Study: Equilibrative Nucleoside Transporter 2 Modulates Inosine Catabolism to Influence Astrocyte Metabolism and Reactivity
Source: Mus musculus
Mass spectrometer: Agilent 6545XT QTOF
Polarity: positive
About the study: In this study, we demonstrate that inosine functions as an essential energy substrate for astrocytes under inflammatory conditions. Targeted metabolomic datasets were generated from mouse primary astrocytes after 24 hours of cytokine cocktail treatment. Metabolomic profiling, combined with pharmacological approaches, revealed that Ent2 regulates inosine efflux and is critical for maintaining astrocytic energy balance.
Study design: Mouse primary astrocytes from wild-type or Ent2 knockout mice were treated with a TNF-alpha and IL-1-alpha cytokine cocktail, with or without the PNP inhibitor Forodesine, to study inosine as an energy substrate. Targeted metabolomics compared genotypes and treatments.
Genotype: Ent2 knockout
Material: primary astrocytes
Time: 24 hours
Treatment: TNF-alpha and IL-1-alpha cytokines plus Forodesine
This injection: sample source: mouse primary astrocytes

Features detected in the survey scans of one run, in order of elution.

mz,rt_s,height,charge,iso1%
112.076,186,9.6e2,-,-
316.981,186,6.3e2,-,-
245.971,186,3.7e2,-,-
100.075,187,1.2e3,-,-
102.091,187,7.5e2,-,-
80.050,187,2.9e2,-,-
248.149,187,1.1e3,-,-
142.035,187,3.8e2,-,-
101.008,188,7.8e2,-,-
78.034,188,4.5e2,-,-
79.042,188,4.2e2,-,-
125.026,188,4.2e2,-,-
90.091,188,9.8e2,-,-
95.086,188,4.7e2,-,-
125.071,188,4.2e2,-,-
91.054,188,4.1e2,-,-
127.074,188,3.3e2,-,-
83.999,189,5.1e2,-,-
93.057,189,4.8e2,-,-
202.155,189,4.8e2,-,-
304.168,189,3.8e2,-,-
109.101,189,3.3e2,-,-
83.911,190,1.2e3,-,-
113.115,190,9.8e2,-,-
97.065,190,9.1e2,-,-
110.071,190,7.5e2,-,-
262.981,190,4.4e2,-,-
84.996,190,4.4e2,-,-
152.070,190,4.3e2,-,-
199.196,190,2.7e2,-,-
103.086,190,7.1e2,-,-
189.086,190,4.8e2,-,-
198.087,190,3.6e2,-,-
169.133,190,3.2e2,-,-
399.346,190,3.0e2,-,-
158.996,191,6.6e2,-,-
77.038,191,5.1e2,-,-
217.118,191,4.3e2,-,-
139.050,191,4.3e2,-,-
210.196,191,3.1e2,-,-
160.041,191,7.3e2,-,-
147.077,191,5.2e2,-,-
112.088,191,4.9e2,-,-
125.107,192,1.4e3,-,-
82.065,192,1.0e3,-,-
101.070,192,6.1e2,-,-
202.179,192,5.5e2,-,-
229.155,192,4.3e2,-,-
169.086,192,3.5e2,-,-
83.060,192,1.4e3,-,-
335.106,192,1.4e3,-,-
103.955,192,1.3e3,-,-
73.085,192,1.3e3,-,-
123.081,192,9.4e2,-,-
157.169,192,6.5e2,-,-
105.954,192,4.8e2,-,-
136.062,192,4.2e2,-,-
122.096,192,3.4e2,-,-
97.076,193,1.5e3,-,-
143.018,193,7.1e2,-,-
167.107,193,4.7e2,-,-
246.138,193,3.0e2,-,-
180.978,193,3.0e2,-,-
187.108,193,9.2e2,-,-
128.070,193,4.6e2,-,-
223.977,193,4.6e2,-,-
85.910,193,4.3e2,-,-
74.060,193,3.6e2,-,-
104.993,193,2.8e2,-,-
99.081,194,1.3e3,-,-
261.174,194,6.3e2,-,-
315.239,194,4.3e2,-,-
212.175,194,3.4e2,-,-
140.126,194,3.3e2,-,-
330.232,194,2.5e2,-,-
80.050,194,2.5e2,-,-
142.142,194,6.9e2,-,-
128.126,194,6.7e2,-,-
109.076,195,6.3e2,-,-
81.070,195,5.0e2,-,-
127.050,195,4.8e2,-,-
99.044,195,4.7e2,-,-
121.102,195,4.6e2,-,-
119.088,195,3.2e2,-,-
110.060,195,3.0e2,-,-
194.117,195,1.0e3,-,-
75.091,195,7.4e2,-,-
96.080,195,7.3e2,-,-
99.099,195,5.9e2,-,-
90.110,195,5.2e2,-,-
156.149,195,3.1e2,-,-
110.096,196,1.5e3,-,-
143.154,196,6.8e2,-,-
101.060,196,4.5e2,-,-
153.138,196,4.5e2,-,-
178.060,196,3.9e2,-,-
268.090,196,1.2e3,-,-
214.154,196,9.5e2,-,-
236.149,196,6.6e2,-,-
130.159,196,5.7e2,-,-
115.076,196,4.0e2,-,-
245.159,196,3.1e2,-,-
165.054,196,3.0e2,-,-
237.196,196,2.9e2,-,-
246.108,197,1.3e3,-,-
100.040,197,1.0e3,-,-
169.097,197,5.9e2,-,-
200.139,197,3.4e2,-,-
196.169,197,3.1e2,-,-
198.197,197,1.5e3,-,-
204.225,197,1.1e3,-,-
93.070,197,5.5e2,-,-
229.082,197,4.8e2,-,-
213.207,197,4.6e2,-,-
320.163,197,4.0e2,-,-
186.197,197,3.2e2,-,-
108.080,197,3.1e2,-,-
284.064,198,1.1e3,-,-
95.060,198,7.5e2,-,-
298.813,198,1.1e3,-,-
316.784,199,1.2e3,-,-
510.740,200,1.5e3,-,-
428.794,200,1.4e3,-,-
180.872,200,9.5e2,-,-
528.769,200,9.4e2,-,-
512.737,200,6.6e2,-,-
430.793,200,5.2e2,-,-
192.906,200,1.5e3,-,-
608.717,200,1.5e3,-,-
706.692,200,1.3e3,1,40
610.713,200,9.3e2,-,-
292.881,200,7.8e2,-,-
316.919,200,7.0e2,-,-
218.942,200,4.6e2,-,-
194.905,200,4.0e2,-,-
374.827,201,1.5e3,-,-
472.803,201,1.3e3,-,-
584.812,201,1.3e3,-,-
804.669,201,1.2e3,1,47
904.641,201,1.2e3,-,-
624.747,201,1.1e3,-,-
1002.617,201,7.0e2,-,-
722.724,201,5.8e2,-,-
1000.622,201,5.5e2,-,-
756.679,201,5.1e2,1,77
736.713,201,4.7e2,-,-
388.859,201,4.4e2,-,-
854.657,201,4.0e2,-,-
610.850,201,3.1e2,-,-
486.836,201,1.6e3,-,-
1100.595,201,1.3e3,1,29
670.753,201,9.3e2,-,-
902.647,201,7.0e2,1,72
785.701,201,6.8e2,1,59
488.834,201,6.3e2,-,-
883.677,201,5.7e2,1,87
933.664,201,5.7e2,-,-
932.666,201,5.0e2,-,-
572.778,201,4.6e2,-,-
952.634,201,3.6e2,-,-
1030.642,201,3.1e2,-,-
882.680,201,3.1e2,-,-
964.682,202,1.1e3,-,-
768.730,202,8.6e2,-,-
866.706,202,7.3e2,-,-
586.811,202,7.1e2,-,-
1098.600,202,6.8e2,-,-
834.690,202,4.8e2,-,-
814.722,202,4.0e2,-,-
982.653,202,3.9e2,-,-
931.667,202,3.6e2,-,-
1198.571,202,3.5e2,-,-
833.691,202,2.9e2,-,-
335.895,202,1.0e3,-,-
911.701,202,3.9e2,-,-
1058.664,203,1.6e3,1,38
912.699,203,5.9e2,1,69
140.937,203,4.6e2,-,-
434.867,203,4.2e2,-,-
1010.676,203,3.8e2,-,-
1354.591,203,3.3e2,-,-
1080.628,203,2.6e2,-,-
728.797,203,9.5e2,-,-
1256.615,203,6.2e2,-,-
1254.617,203,4.6e2,-,-
1011.674,203,4.2e2,-,-
631.822,203,3.6e2,-,-
1108.652,203,3.4e2,-,-
1156.642,204,1.4e3,1,44
826.773,204,9.8e2,-,-
1258.610,204,3.7e2,-,-
1128.620,204,2.8e2,-,-
1021.730,205,4.6e2,-,-
725.802,205,9.9e2,-,-
1022.726,206,8.3e2,-,-
238.913,206,6.9e2,-,-
1117.706,206,6.3e2,-,-
923.753,206,6.3e2,-,-
1186.660,206,2.8e2,-,-
431.873,207,7.4e2,-,-
